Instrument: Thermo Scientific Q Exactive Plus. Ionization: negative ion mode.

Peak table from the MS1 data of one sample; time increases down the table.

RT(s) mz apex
700 547.1459 3.3e5
700 492.3329 1.8e5
700 624.3388 1.7e5
700 239.1291 8.8e4
700 667.2243 1.1e6
700 513.3433 7.4e5
700 405.2647 2.7e5
700 621.2188 2.7e5
700 307.1190 2.0e5
700 637.1775 1.1e5
701 423.2754 9.2e5
701 299.1865 1.5e5
701 469.2807 1.4e5
701 413.2006 1.3e5
701 589.3033 1.2e5
701 124.0016 1.0e5
701 411.1615 9.2e4
702 414.2321 8.2e5
702 366.1745 6.6e5
702 253.1448 4.0e5
702 465.3222 2.9e5
702 591.1720 2.5e5
702 665.2451 2.4e5
702 520.3645 1.3e5
703 711.2503 9.8e5
703 393.2647 9.0e5
703 439.2702 3.6e5
703 485.2214 2.7e5
703 681.2032 9.5e4
704 478.3173 3.0e5
704 497.3486 2.9e5
704 497.3119 1.8e5
704 709.2711 1.8e5
704 419.2073 1.4e5
704 529.2840 1.3e5
704 207.9187 8.7e4
705 755.2982 8.1e5
705 399.2209 7.8e5
705 101.9808 3.2e5
705 635.1976 2.4e5
705 277.1445 2.0e5
705 753.3191 1.5e5
705 185.9497 1.0e5
705 463.3065 8.7e5
705 799.3256 7.3e5
705 513.2890 6.9e5
705 221.0819 1.1e5
706 843.3776 5.1e5
706 679.2238 2.6e5
706 797.3460 1.7e5
706 525.2527 1.3e5
706 769.2776 9.9e4
707 505.1896 5.9e5
707 289.0705 4.2e5
707 342.1741 3.6e5
707 90.2830 2.7e5
707 369.2279 2.7e5
707 341.1969 2.4e5
707 855.6480 2.1e5
707 565.2837 2.0e5
707 515.2691 1.9e5
707 411.2390 1.9e5
707 841.3974 1.5e5
707 411.1618 1.1e5
707 425.2541 8.3e4
707 231.9317 9.4e5
707 506.3478 4.6e5
707 441.2858 4.2e5
707 490.2431 4.1e5
707 887.4063 3.1e5
707 455.2650 2.9e5
707 864.4984 2.8e5
707 554.3486 2.4e5
707 97.4392 2.1e5
707 101.3174 2.0e5
707 723.2503 1.8e5
707 413.1639 1.8e5
707 112.8189 1.7e5
707 395.2443 1.7e5
707 84.0076 1.5e5
707 512.2628 1.5e5
707 550.1859 1.4e5
707 555.3532 1.4e5
707 495.2965 1.3e5
707 423.2389 1.1e5
707 392.2294 1.1e5
707 232.9317 1.1e5
707 546.1922 1.0e5
707 136.8630 9.8e4
707 573.3101 9.7e4
707 463.2235 9.0e4
707 911.5150 8.7e4
707 385.2231 8.4e4
708 931.4354 5.2e5
708 537.3256 3.1e5
708 536.3057 1.9e5
708 767.2984 1.9e5
708 90.1713 1.6e5
708 343.2126 1.4e5
708 409.2236 1.1e5
708 541.2400 8.4e4
709 809.5443 6.4e5
709 524.3417 4.8e5
709 373.2594 4.4e5
709 478.3174 4.3e5
709 253.1447 3.8e5
709 551.1953 3.0e5
709 540.2756 2.3e5
709 976.4492 1.8e5
710 241.1447 2.6e5
710 1019.4735 2.3e5
710 488.2654 1.9e5
710 466.2448 1.6e5
710 811.3265 1.5e5
710 511.2737 1.4e5
710 393.1957 1.2e5
710 855.3788 1.1e5
710 231.1603 9.3e4
711 1107.5079 2.3e5
711 1063.5012 2.2e5
711 570.3432 1.9e5
711 477.2861 9.9e4
711 899.4075 9.4e4
711 327.2178 6.2e5
711 315.0639 4.8e5
711 469.2266 3.6e5
711 517.2078 2.7e5
711 483.3327 1.9e5
711 1151.5347 1.6e5
711 615.2821 1.5e5
711 1195.5625 1.2e5
711 505.1357 8.4e4
711 400.0805 8.3e4
712 395.1897 5.4e5
712 463.3066 4.5e5
712 815.4306 1.5e5
712 380.1902 9.0e4
713 809.4198 2.9e5
713 481.2382 2.4e5
713 365.1969 1.5e5
713 535.2735 1.2e5
713 187.1340 9.4e4
713 693.3699 8.7e4
713 464.2188 9.2e5
713 513.2891 5.1e5
713 418.2135 3.3e5
713 397.2055 1.5e5
714 408.2965 2.4e5
714 551.3047 1.4e5
714 599.2510 1.1e5
714 473.1090 1.1e5
714 449.2007 1.1e5
714 567.2993 1.0e5
715 553.3202 4.1e5
715 399.1846 3.3e5
715 559.3307 1.6e5
715 290.1974 1.3e5
715 327.2653 1.3e5
715 373.2595 1.0e5
715 331.2490 1.7e5
715 457.2378 1.2e5
715 415.2158 9.6e4
715 435.2869 8.5e4
716 589.3315 3.0e5
716 837.4035 8.9e4
716 550.3210 3.7e5
717 291.1603 1.7e5
717 197.8080 1.6e5
717 539.2299 1.3e5
717 195.8109 1.3e5
717 216.8770 8.9e4
717 187.8611 7.7e5
717 189.8581 5.0e5
717 160.8420 3.6e5
717 214.8801 3.6e5
717 162.8391 3.4e5
717 141.8680 1.5e5
717 549.3433 1.2e5
717 164.8361 1.2e5
717 345.1708 1.1e5
717 677.3544 1.0e5
717 143.8651 9.6e4
718 387.2865 5.7e5
718 227.1290 4.6e5
718 483.3330 3.1e5
718 193.0871 2.3e5
718 349.2021 1.9e5
718 493.2803 1.8e5
718 770.4355 1.5e5
718 534.3439 1.4e5
719 84.0089 3.4e5
719 124.0016 2.2e5
719 417.1820 2.1e5
719 84.9907 1.6e5
719 191.0075 1.1e5
719 313.2386 1.0e5
719 129.9757 8.9e4
719 465.3218 8.9e4
719 359.2806 8.6e4
719 169.0255 8.3e4
720 321.2072 4.8e5
720 539.3228 2.5e5
720 457.2809 9.6e4
720 407.2799 6.2e5
720 475.2677 3.9e5
720 515.1923 3.6e5
720 492.2962 2.2e5
720 315.1815 1.5e5
720 470.2755 1.5e5
720 619.3332 1.4e5
720 553.2108 1.3e5
720 523.3098 1.3e5
720 535.2734 1.1e5
720 435.2390 1.0e5
720 531.2979 1.0e5
720 413.1640 8.9e4
720 483.2418 8.4e4
721 513.2892 7.4e5
721 461.2908 6.6e5
721 511.2736 5.6e5
721 329.2334 5.6e5
721 619.2779 1.1e5
721 447.1344 8.4e4
722 531.2236 4.8e5
722 425.2005 3.5e5
722 393.2647 2.0e5
722 101.9808 4.7e5
722 378.2861 1.8e5
722 483.2544 1.3e5
722 506.3119 1.2e5
722 168.9867 1.2e5
723 368.1900 8.1e5
723 334.2600 4.6e5
723 239.0598 4.6e5
723 277.1421 2.5e5
723 479.3016 1.9e5
723 300.2545 1.9e5
723 355.0849 8.6e4
724 520.3279 8.1e5
724 481.3171 4.9e5
724 449.3269 1.7e5
724 495.2962 9.8e4
724 467.2471 8.8e4
724 449.2908 3.1e5
724 499.3098 2.8e5
724 555.3355 2.4e5
724 553.3383 1.4e5
725 286.2388 1.1e6
725 243.1602 7.9e5
725 465.3218 3.3e5
725 190.9285 8.9e5
725 243.0598 1.1e5
725 541.3202 8.7e4
725 331.2490 8.3e4
726 146.9386 5.6e5
726 522.3436 3.0e5
726 185.9496 1.4e5
726 102.9487 1.2e5
726 500.3246 1.1e5
726 258.9159 1.1e5
726 551.3212 1.0e5
726 207.9187 9.2e4
726 549.2889 2.3e5
726 542.2908 1.2e5
726 192.9289 1.1e5
727 509.2578 3.9e5
727 397.2053 3.6e5
727 383.0710 1.5e5
727 581.2405 1.3e5
727 537.3253 1.2e5
728 483.2538 6.0e5
728 291.1602 2.7e5
728 435.2750 2.6e5
728 565.2838 1.9e5
728 518.3485 1.8e5
728 414.1777 1.8e5
728 433.2262 1.5e5
728 337.1657 1.2e5
729 463.3065 5.6e5
729 451.2160 3.4e5
729 513.2527 2.9e5
729 492.3330 2.0e5
729 397.2595 1.6e5
729 449.1615 1.6e5
729 253.1447 1.5e5
729 571.2943 9.3e4
729 195.8109 8.2e4
730 259.1915 4.5e5
730 214.8801 1.5e5
730 223.1340 1.5e5
730 197.8080 1.2e5
730 393.2284 2.4e5
730 351.2161 2.3e5
730 368.1902 2.3e5
730 391.2129 1.2e5
730 411.1614 1.1e5
730 469.2266 8.4e4
731 391.2852 7.7e5
731 295.1164 4.6e5
731 312.1066 3.8e5
731 422.3125 2.5e5
731 183.1391 1.9e5
731 821.3837 1.6e5
731 334.1274 1.5e5
731 695.2192 8.3e4
732 537.2157 1.9e5
732 552.3328 1.8e5
732 293.1760 9.9e4
732 497.2943 9.2e5
732 328.1621 2.1e5
733 379.0759 9.0e5
733 442.0717 7.0e5
733 464.0925 4.3e5
733 313.0717 3.8e5
733 311.1864 3.7e5
733 481.2805 2.9e5
733 799.5955 2.7e5
733 187.1340 2.5e5
733 490.2809 2.3e5
733 187.9419 2.3e5
733 473.2520 1.7e5
733 413.2545 1.6e5
733 553.3198 1.0e5
733 541.3749 9.5e4
734 353.0828 9.3e5
734 743.4736 9.2e5
734 90.7310 7.4e5
734 468.2598 7.1e5
734 835.5581 6.8e5
734 97.4396 6.0e5
734 90.3971 5.4e5
734 467.3010 4.9e5
734 549.2887 4.2e5
734 507.2050 4.2e5
734 525.2160 3.7e5
734 593.1297 3.1e5
734 635.4164 3.1e5
734 113.3227 3.0e5
734 859.6793 2.7e5
734 851.5934 2.5e5
734 437.2543 2.3e5
734 101.8213 2.1e5
734 454.2624 1.9e5
734 463.2700 1.9e5
734 497.3117 1.9e5
734 868.5277 1.9e5
734 117.0193 1.8e5
734 441.1949 1.7e5
734 157.0868 1.7e5
734 915.5456 1.6e5
734 513.3440 1.6e5
734 93.0635 1.5e5
734 441.2410 1.3e5
734 552.2018 1.3e5
734 485.3122 1.2e5
734 519.3328 1.1e5
734 489.2856 1.1e5
734 395.2104 1.1e5
734 531.3167 9.8e4
734 375.1847 9.4e4
734 215.9938 9.0e4
734 479.2649 9.0e4
734 557.3690 8.6e4
734 177.0919 8.5e4
734 874.6621 8.5e4
734 113.5736 8.4e4
734 563.2684 8.4e4
734 523.3282 8.4e4
734 581.3690 8.4e4
734 479.3012 6.8e5
734 553.2105 4.7e5
734 483.2964 3.8e5
734 513.2528 2.7e5
734 491.3014 2.7e5
734 84.0076 2.0e5
734 857.6632 2.0e5
734 507.2965 1.6e5
734 535.3278 1.3e5
734 525.3067 9.9e4
735 495.2960 3.2e5
735 377.2333 2.8e5
735 353.2334 1.6e5
735 316.2492 1.5e5
735 421.2597 1.3e5
735 379.2125 8.9e4
736 448.3068 6.1e5
736 514.2776 1.7e5
736 543.2551 1.2e5
737 465.3219 1.0e6
737 637.1557 6.2e5
737 509.3119 3.4e5
737 416.1978 2.0e5
737 255.0663 1.9e5
737 443.0984 1.7e5
737 399.2752 1.2e5
737 499.3097 6.8e5
737 101.9808 1.7e5
738 371.0770 7.4e5
738 279.1577 2.6e5
738 431.1709 1.9e5
